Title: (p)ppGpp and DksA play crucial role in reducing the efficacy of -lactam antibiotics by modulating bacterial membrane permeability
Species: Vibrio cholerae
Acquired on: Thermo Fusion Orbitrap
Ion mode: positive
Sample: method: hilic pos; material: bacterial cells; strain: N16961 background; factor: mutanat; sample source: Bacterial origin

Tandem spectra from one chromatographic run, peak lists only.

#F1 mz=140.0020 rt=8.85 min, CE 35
strong (>30%): 53.911 67.983 69.034 85.951 93.035 102.088 120.139

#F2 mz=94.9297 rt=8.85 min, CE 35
strong (>30%): 53.169 76.914 88.963

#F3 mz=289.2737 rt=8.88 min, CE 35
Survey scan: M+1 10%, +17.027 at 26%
strong (>30%): 57.070 71.086 112.896 114.894 114.988 195.807 213.779

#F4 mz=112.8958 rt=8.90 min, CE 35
strong (>30%): 58.326 62.767 65.546 66.200 71.708 78.136 95.098 108.344 112.897

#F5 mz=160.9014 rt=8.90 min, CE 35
strong (>30%): 89.957 94.025 106.084 160.902

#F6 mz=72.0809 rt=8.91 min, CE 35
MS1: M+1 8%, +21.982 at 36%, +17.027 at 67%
strong (>30%): 72.081
medium (5-30%): 54.115 67.456

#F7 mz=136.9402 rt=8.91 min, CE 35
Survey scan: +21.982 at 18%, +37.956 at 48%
strong (>30%): 71.923 81.070 81.936 95.086

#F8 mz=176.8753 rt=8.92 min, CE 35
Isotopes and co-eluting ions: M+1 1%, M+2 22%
strong (>30%): 176.876
medium (5-30%): 109.852 113.100 141.181

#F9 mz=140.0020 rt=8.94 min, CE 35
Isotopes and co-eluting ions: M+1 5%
strong (>30%): 54.019 54.926 66.074 69.034 70.098 95.991 117.103

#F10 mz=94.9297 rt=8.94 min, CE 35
strong (>30%): 94.065
medium (5-30%): 95.137

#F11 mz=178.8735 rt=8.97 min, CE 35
strong (>30%): 88.022 122.870 142.170 178.874

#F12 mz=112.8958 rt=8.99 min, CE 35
strong (>30%): 50.648 53.340 68.806 86.598 90.687 112.896

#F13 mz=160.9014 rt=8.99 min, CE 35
strong (>30%): 51.106 56.518 58.578 71.284 77.733 109.810 151.510 160.902

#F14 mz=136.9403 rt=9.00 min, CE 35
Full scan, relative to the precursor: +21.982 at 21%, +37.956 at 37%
strong (>30%): 67.055 81.070 92.122 118.109 119.036

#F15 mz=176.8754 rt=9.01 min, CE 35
strong (>30%): 176.876
medium (5-30%): 99.095 124.150 126.938 164.864 170.029

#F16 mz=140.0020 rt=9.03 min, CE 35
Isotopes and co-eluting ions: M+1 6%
strong (>30%): 51.170 51.329 61.467 69.034
medium (5-30%): 69.853

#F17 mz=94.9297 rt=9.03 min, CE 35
strong (>30%): 62.901 79.085 89.867

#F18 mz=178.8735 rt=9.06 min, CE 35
strong (>30%): 52.332 52.967 81.850 83.789 86.486 86.713 88.022 99.352 102.235 119.599 178.874

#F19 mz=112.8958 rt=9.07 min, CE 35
strong (>30%): 63.784 71.626 86.319 99.061 105.830 112.896

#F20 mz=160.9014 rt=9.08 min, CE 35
strong (>30%): 86.016 124.802 160.902
medium (5-30%): 56.227 62.708 63.779 64.746 65.667 103.480 137.177

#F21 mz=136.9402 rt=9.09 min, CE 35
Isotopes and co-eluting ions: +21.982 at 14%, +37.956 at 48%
strong (>30%): 52.956 81.070 95.086

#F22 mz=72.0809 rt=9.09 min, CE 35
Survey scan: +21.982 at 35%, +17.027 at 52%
strong (>30%): 72.081
medium (5-30%): 62.656 66.181 68.708

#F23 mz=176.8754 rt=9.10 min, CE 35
strong (>30%): 176.876
medium (5-30%): 83.114 111.079 142.887

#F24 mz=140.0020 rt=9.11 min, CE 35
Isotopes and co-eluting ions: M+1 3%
strong (>30%): 69.034 87.065 112.023

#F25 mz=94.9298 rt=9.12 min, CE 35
strong (>30%): 54.805 67.823 78.979 89.237 92.467

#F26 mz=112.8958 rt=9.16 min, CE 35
strong (>30%): 52.662 55.770 57.420 62.680 67.499 68.730 70.527 80.787 90.907 96.663

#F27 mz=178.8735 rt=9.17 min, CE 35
strong (>30%): 88.022 101.966 178.874

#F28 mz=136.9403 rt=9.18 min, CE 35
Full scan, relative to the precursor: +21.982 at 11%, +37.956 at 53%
strong (>30%): 66.961 69.985 81.070 95.086 112.903 132.123

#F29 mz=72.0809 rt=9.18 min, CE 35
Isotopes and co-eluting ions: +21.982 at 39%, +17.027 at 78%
strong (>30%): 72.081
medium (5-30%): 50.960 52.073 53.224 54.206 65.309 68.669

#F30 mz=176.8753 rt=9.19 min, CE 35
strong (>30%): 176.876
medium (5-30%): 55.986 61.045 111.940
